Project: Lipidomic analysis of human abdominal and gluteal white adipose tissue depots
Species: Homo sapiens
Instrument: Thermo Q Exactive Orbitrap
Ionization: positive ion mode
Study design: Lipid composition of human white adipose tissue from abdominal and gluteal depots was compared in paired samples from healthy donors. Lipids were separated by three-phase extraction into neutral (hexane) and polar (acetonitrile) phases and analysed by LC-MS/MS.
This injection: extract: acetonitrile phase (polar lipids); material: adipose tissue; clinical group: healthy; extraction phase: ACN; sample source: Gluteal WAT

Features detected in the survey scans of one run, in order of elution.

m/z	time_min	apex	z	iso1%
692.7840	32.93	3.6e4	-	-
308.8485	32.93	3.5e4	-	-
726.2588	32.93	3.4e4	-	-
699.8423	32.93	3.4e4	-	-
647.2116	32.93	3.3e4	-	-
691.2377	32.93	3.2e4	-	-
295.1531	32.93	2.4e4	-	-
284.8707	32.98	2.6e5	-	-
278.9017	32.98	1.7e5	1	13
498.8424	32.98	1.4e5	-	-
404.8205	32.98	1.1e5	-	-
420.8344	32.98	8.5e4	-	-
634.8177	32.98	8.1e4	-	-
572.7867	32.98	6.0e4	-	-
640.7738	32.98	5.2e4	-	-
270.9718	32.98	5.1e4	-	-
322.8266	32.98	4.7e4	-	-
606.8666	32.98	4.2e4	-	-
615.5588	32.98	4.1e4	3	82
601.0507	32.98	3.9e4	-	-
700.0434	32.98	3.6e4	-	-
690.8342	32.98	3.5e4	-	-
735.2637	32.98	3.4e4	-	-
596.8441	32.98	2.8e4	-	-
318.9388	32.98	2.8e4	-	-
286.8666	32.98	2.7e4	-	-
524.7725	32.98	2.6e4	-	-
454.9134	32.98	2.6e4	-	-
262.8888	33.02	2.1e5	-	-
436.8112	33.02	1.2e5	-	-
352.8460	33.02	1.1e5	-	-
382.8383	33.02	1.0e5	-	-
504.7991	33.02	9.3e4	-	-
612.8231	33.02	5.3e4	-	-
538.8791	33.02	5.2e4	-	-
680.8108	33.02	4.3e4	-	-
593.5459	33.02	4.1e4	3	80
510.7555	33.02	4.1e4	-	-
593.3788	33.02	4.1e4	2	80
652.2473	33.02	4.0e4	-	-
578.7432	33.02	4.0e4	-	-
404.8078	33.02	3.7e4	-	-
528.8577	33.02	3.1e4	-	-
708.8487	33.02	3.0e4	-	-
502.7899	33.02	3.0e4	-	-
717.6540	33.02	3.0e4	-	-
300.8447	33.02	2.9e4	-	-
686.7673	33.02	2.8e4	-	-
674.8541	33.02	2.8e4	-	-
446.8287	33.02	2.8e4	-	-
488.7734	33.02	2.7e4	-	-
460.8702	33.02	2.5e4	-	-
726.6270	33.02	2.3e4	-	-
476.8487	33.07	8.8e4	-	-
470.8920	33.07	7.4e4	-	-
544.8361	33.07	6.8e4	-	-
330.8638	33.07	5.6e4	-	-
482.8053	33.07	5.0e4	-	-
645.0769	33.07	3.9e4	-	-
637.4048	33.07	3.4e4	-	-
696.7879	33.07	3.1e4	-	-
562.7167	33.07	2.9e4	-	-
514.8167	33.07	2.5e4	-	-
442.7665	33.07	2.5e4	-	-
322.9343	33.07	2.4e4	-	-
284.2229	33.07	2.3e4	-	-
452.7851	33.07	2.0e4	-	-
402.9037	33.11	1.1e5	1	18
408.8610	33.11	7.9e4	-	-
623.0637	33.11	4.5e4	-	-
608.2211	33.11	4.0e4	3	79
634.7578	33.11	3.6e4	-	-
618.7789	33.11	3.2e4	-	-
540.7353	33.11	3.2e4	-	-
384.7971	33.11	3.1e4	-	-
770.4855	33.11	2.6e4	-	-
584.6988	33.11	2.4e4	-	-
702.7455	33.11	2.3e4	-	-
303.9031	33.11	2.1e4	-	-
334.9158	33.16	1.2e5	-	-
420.7846	33.16	6.4e4	-	-
414.8179	33.16	4.5e4	-	-
578.8705	33.16	3.4e4	-	-
674.7919	33.16	2.9e4	-	-
522.8402	33.16	2.8e4	-	-
518.7526	33.16	2.6e4	-	-
666.9225	33.16	2.6e4	-	-
340.8734	33.16	2.4e4	-	-
696.4402	33.16	2.4e4	-	-
599.3809	33.16	2.4e4	-	-
360.2755	33.16	1.9e4	-	-
398.8029	33.20	5.5e4	-	-
566.7700	33.20	5.1e4	-	-
400.9300	33.20	3.9e4	-	-
593.7131	33.20	3.4e4	-	-
659.7519	33.20	3.2e4	-	-
600.8508	33.20	3.0e4	-	-
612.7607	33.20	2.6e4	-	-
579.0376	33.20	2.5e4	-	-
360.8935	33.20	2.4e4	-	-
572.7258	33.20	2.3e4	-	-
752.8745	33.20	2.2e4	-	-
336.9130	33.20	2.1e4	-	-
394.9739	33.20	2.0e4	-	-
326.9860	33.25	5.7e4	-	-
381.8995	33.25	4.2e4	-	-
637.7386	33.25	4.0e4	-	-
341.8623	33.25	2.9e4	-	-
420.9016	33.25	2.9e4	-	-
373.9694	33.25	2.8e4	-	-
652.5813	33.25	2.6e4	-	-
351.9870	33.25	2.3e4	-	-
458.8611	33.25	2.2e4	-	-
463.8909	33.25	2.0e4	-	-
279.1966	33.25	1.9e4	-	-
315.9089	33.29	3.0e4	-	-
358.8831	33.29	2.9e4	-	-
743.8696	33.29	2.8e4	-	-
530.8889	33.29	2.4e4	-	-
371.8660	33.29	2.1e4	-	-
284.9389	33.34	4.4e4	-	-
417.8482	33.34	3.1e4	-	-
628.7408	33.34	2.6e4	-	-
313.9114	33.38	4.6e4	-	-
266.9282	33.38	3.4e4	-	-
376.8213	33.38	3.3e4	-	-
376.8722	33.38	2.9e4	-	-
280.9940	33.38	2.8e4	-	-
288.2179	33.38	2.3e4	-	-
436.8801	33.38	2.2e4	-	-
414.8974	33.38	2.2e4	-	-
344.2807	33.38	1.9e4	-	-
430.7941	33.43	9.8e4	-	-
464.8748	33.43	7.4e4	-	-
300.0251	33.43	5.4e4	-	-
292.9429	33.43	4.1e4	-	-
630.2340	33.43	3.2e4	-	-
357.9560	33.43	3.1e4	-	-
513.8440	33.43	3.0e4	-	-
527.8348	33.43	2.6e4	-	-
307.9550	33.47	4.5e4	-	-
437.9136	33.47	2.5e4	-	-
264.9674	33.47	2.3e4	-	-
668.7767	33.47	2.2e4	-	-
273.1340	33.47	2.1e4	-	-
278.8537	33.47	2.0e4	-	-
354.9377	33.47	1.9e4	-	-
459.8477	33.52	2.7e4	-	-
279.0332	33.52	2.6e4	-	-
436.9299	33.52	2.2e4	-	-
519.9051	33.52	2.2e4	-	-
531.4105	33.52	1.8e4	-	-
503.3792	33.52	1.7e4	-	-
403.8331	33.57	5.0e4	-	-
348.9331	33.57	3.5e4	-	-
546.8662	33.57	2.8e4	-	-
594.8336	33.57	2.4e4	-	-
600.7886	33.57	2.1e4	-	-
540.9103	33.57	2.1e4	-	-
456.9444	33.61	3.9e4	-	-
623.3973	33.61	2.0e4	-	-
318.2284	33.61	1.9e4	-	-
286.2022	33.61	1.9e4	-	-
288.8618	33.61	1.7e4	-	-
308.2077	33.61	1.6e4	-	-
347.8996	33.66	2.9e4	-	-
684.7547	33.66	2.8e4	-	-
542.8238	33.66	2.6e4	-	-
325.9176	33.66	2.3e4	-	-
549.3813	33.66	2.2e4	-	-
312.2261	33.66	2.0e4	-	-
436.3435	33.66	1.7e4	-	-
367.9648	33.70	4.0e4	-	-
486.8087	33.70	3.4e4	-	-
752.7417	33.70	2.2e4	-	-
454.2927	33.70	2.2e4	-	-
445.9611	33.70	2.1e4	-	-
370.9157	33.75	2.8e4	-	-
259.1185	33.75	2.3e4	-	-
639.7737	33.75	2.1e4	-	-
335.0335	33.75	1.9e4	-	-
418.3180	33.75	1.8e4	-	-
610.8107	33.80	3.6e4	-	-
678.7980	33.80	2.8e4	-	-
616.7674	33.80	2.2e4	-	-
292.9865	33.80	2.1e4	-	-
447.7845	33.80	1.9e4	-	-
306.8725	33.80	1.9e4	-	-
744.0701	33.84	1.9e4	-	-
593.5451	33.89	2.9e4	-	-
508.7991	33.89	2.1e4	-	-
280.2127	33.89	1.8e4	-	-
746.7859	33.89	1.7e4	-	-
470.8226	33.98	2.8e4	-	-
416.3021	33.98	1.9e4	-	-
343.1323	33.98	1.9e4	-	-
851.7914	34.07	2.0e4	-	-
360.2388	34.07	1.9e4	-	-
696.7881	34.07	1.8e4	-	-
317.9063	34.07	1.6e4	-	-
